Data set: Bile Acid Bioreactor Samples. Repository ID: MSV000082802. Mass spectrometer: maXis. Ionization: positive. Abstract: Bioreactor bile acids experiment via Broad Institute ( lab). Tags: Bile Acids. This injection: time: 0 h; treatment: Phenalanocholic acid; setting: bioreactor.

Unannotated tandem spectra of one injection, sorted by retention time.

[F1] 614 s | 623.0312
# BIG PEAKS (>20%)
393.971, 455.985, 475.992, 477.988, 540.006, 558.016, 623.030
# MID-SIZE PEAKS (5-20%)
289.943, 331.952, 351.959, 353.956, 373.965, 413.975, 415.970, 457.979, 478.985, 541.010
# SMALL PEAKS (<5%)
395.961

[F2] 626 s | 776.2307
# BIG PEAKS (>20%)
223.064, 285.013, 299.064, 355.069, 356.074, 359.028, 371.106, 373.080, 429.090
# MID-SIZE PEAKS (5-20%)
167.053, 225.061, 239.096, 281.050, 300.066, 357.068, 360.028, 430.092, 445.124

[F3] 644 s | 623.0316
# BIG PEAKS (>20%)
393.973, 475.997, 477.990, 540.009, 558.016, 623.035
# MID-SIZE PEAKS (5-20%)
274.935, 289.945, 331.955, 333.948, 351.959, 413.977, 415.973, 455.987, 457.982, 541.009
# SMALL PEAKS (<5%)
290.929, 395.971

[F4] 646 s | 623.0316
# BIG PEAKS (>20%)
477.990, 540.006, 558.016, 623.032
# MID-SIZE PEAKS (5-20%)
289.943, 331.953, 351.962, 393.971, 413.975, 415.973, 455.988, 457.985, 475.994, 541.007
# SMALL PEAKS (<5%)
309.956, 478.989, 559.020

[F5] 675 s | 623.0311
# BIG PEAKS (>20%)
477.988, 540.008, 558.017, 623.033
# MID-SIZE PEAKS (5-20%)
269.936, 289.938, 331.954, 351.961, 353.954, 393.971, 395.970, 413.980, 415.974, 455.989, 457.985, 475.990, 478.992, 541.008

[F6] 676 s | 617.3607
# BIG PEAKS (>20%)
219.175, 292.119, 307.061, 309.112, 314.267, 334.232, 336.113, 338.119, 339.120, 353.128, 539.989, 581.331, 615.440, 615.584
# MID-SIZE PEAKS (5-20%)
554.115

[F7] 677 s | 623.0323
# BIG PEAKS (>20%)
477.992, 540.005, 558.020, 623.033
# MID-SIZE PEAKS (5-20%)
331.952, 351.959, 393.970, 413.976, 415.971, 455.990, 457.978, 475.992, 478.999, 541.010
# SMALL PEAKS (<5%)
269.935, 287.950, 290.926, 353.956

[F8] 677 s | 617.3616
# BIG PEAKS (>20%)
135.965, 219.174, 220.180, 336.125, 338.120, 351.126, 615.563
# MID-SIZE PEAKS (5-20%)
93.073, 205.127, 303.027, 352.136, 353.022, 540.013, 615.461

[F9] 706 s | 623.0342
# BIG PEAKS (>20%)
289.944, 455.988, 475.992, 540.006, 558.020, 623.031
# MID-SIZE PEAKS (5-20%)
204.973, 228.004, 269.932, 329.965, 331.947, 354.944, 393.973, 413.977, 415.971, 477.997, 541.018, 559.023

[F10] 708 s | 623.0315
# BIG PEAKS (>20%)
393.974, 477.986, 540.009, 558.008, 621.426, 623.032
# MID-SIZE PEAKS (5-20%)
158.963, 289.942, 290.015, 352.026, 413.974, 415.974, 455.988, 457.990, 464.957, 476.008, 478.982, 540.994

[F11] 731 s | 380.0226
# BIG PEAKS (>20%)
175.032, 176.066
# MID-SIZE PEAKS (5-20%)
90.975, 107.966, 124.983, 151.981, 158.961, 162.051, 177.068
# SMALL PEAKS (<5%)
116.976, 117.016, 128.956, 176.036, 195.968, 202.897, 218.060, 334.060, 378.191

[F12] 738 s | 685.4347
# BIG PEAKS (>20%)
685.432
# SMALL PEAKS (<5%)
176.065, 184.974, 240.996

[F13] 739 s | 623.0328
# BIG PEAKS (>20%)
211.001, 248.918, 302.967, 351.979, 355.384, 393.984, 415.971, 464.199, 476.015, 477.984, 539.997, 541.005, 558.014, 621.415

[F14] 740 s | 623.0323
# BIG PEAKS (>20%)
227.962, 296.970, 477.985, 540.000, 558.015, 621.388, 621.428, 623.038
# MID-SIZE PEAKS (5-20%)
180.059, 207.978, 557.365, 559.018

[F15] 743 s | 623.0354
# BIG PEAKS (>20%)
103.005, 290.918, 455.974, 477.982, 540.011, 558.004, 621.390, 623.029

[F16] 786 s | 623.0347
# BIG PEAKS (>20%)
144.996, 184.995, 216.930, 226.954, 252.970, 291.945, 354.944, 371.073, 393.965, 395.956, 413.978, 455.994, 475.989, 477.989, 540.014, 541.008, 621.402, 623.028

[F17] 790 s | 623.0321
# BIG PEAKS (>20%)
216.921, 226.952, 393.971, 413.973, 455.982, 477.987, 540.005, 558.015, 623.033
# MID-SIZE PEAKS (5-20%)
128.046, 289.950, 415.966, 457.982, 475.996, 478.991, 495.989, 540.060, 621.428

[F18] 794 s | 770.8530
# BIG PEAKS (>20%)
226.951, 362.926
# MID-SIZE PEAKS (5-20%)
158.965, 294.943, 430.915, 498.911
# SMALL PEAKS (<5%)
195.003, 198.975, 363.922, 431.913, 634.880

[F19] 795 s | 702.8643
# BIG PEAKS (>20%)
226.951
# MID-SIZE PEAKS (5-20%)
90.976, 158.964, 362.929
# SMALL PEAKS (<5%)
227.956, 294.938, 430.914

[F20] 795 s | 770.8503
# BIG PEAKS (>20%)
226.952, 362.925, 430.912
# MID-SIZE PEAKS (5-20%)
158.967, 195.005, 498.905, 566.889
# SMALL PEAKS (<5%)
227.954, 228.960, 294.951, 431.920

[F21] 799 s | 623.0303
# BIG PEAKS (>20%)
477.993, 540.005, 558.016, 623.031
# MID-SIZE PEAKS (5-20%)
168.003, 216.919, 226.953, 287.950, 333.948, 351.962, 393.970, 395.967, 413.970, 415.981, 455.987, 475.993, 541.003, 558.060

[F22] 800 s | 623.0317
# BIG PEAKS (>20%)
393.975, 475.993, 477.985, 540.008, 558.020, 623.034
# MID-SIZE PEAKS (5-20%)
269.934, 331.953, 351.957, 395.967, 413.979, 415.962, 415.986, 455.989, 457.987, 494.004, 541.011, 559.016

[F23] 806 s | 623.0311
# BIG PEAKS (>20%)
393.972, 475.993, 477.990, 540.006, 558.018, 623.031
# MID-SIZE PEAKS (5-20%)
289.945, 331.958, 351.965, 353.955, 373.964, 395.970, 413.977, 415.972, 455.991, 457.986, 478.989, 541.011

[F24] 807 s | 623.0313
# BIG PEAKS (>20%)
393.972, 477.990, 540.005, 558.016, 623.033
# MID-SIZE PEAKS (5-20%)
125.992, 289.943, 331.956, 351.960, 413.978, 415.973, 455.987, 457.984, 475.994, 541.006
# SMALL PEAKS (<5%)
333.949, 353.958, 559.021

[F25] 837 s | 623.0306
# BIG PEAKS (>20%)
475.995, 477.988, 540.006, 558.015, 623.031
# MID-SIZE PEAKS (5-20%)
289.945, 331.953, 351.960, 353.955, 393.972, 413.977, 415.974, 455.986, 457.982, 478.989, 541.005
# SMALL PEAKS (<5%)
373.965, 395.966

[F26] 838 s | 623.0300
# BIG PEAKS (>20%)
393.972, 477.989, 540.006, 558.017, 623.032
# MID-SIZE PEAKS (5-20%)
289.946, 331.955, 351.961, 413.978, 415.973, 455.988, 457.983, 475.993, 478.989, 541.010
# SMALL PEAKS (<5%)
290.929, 329.957, 559.019
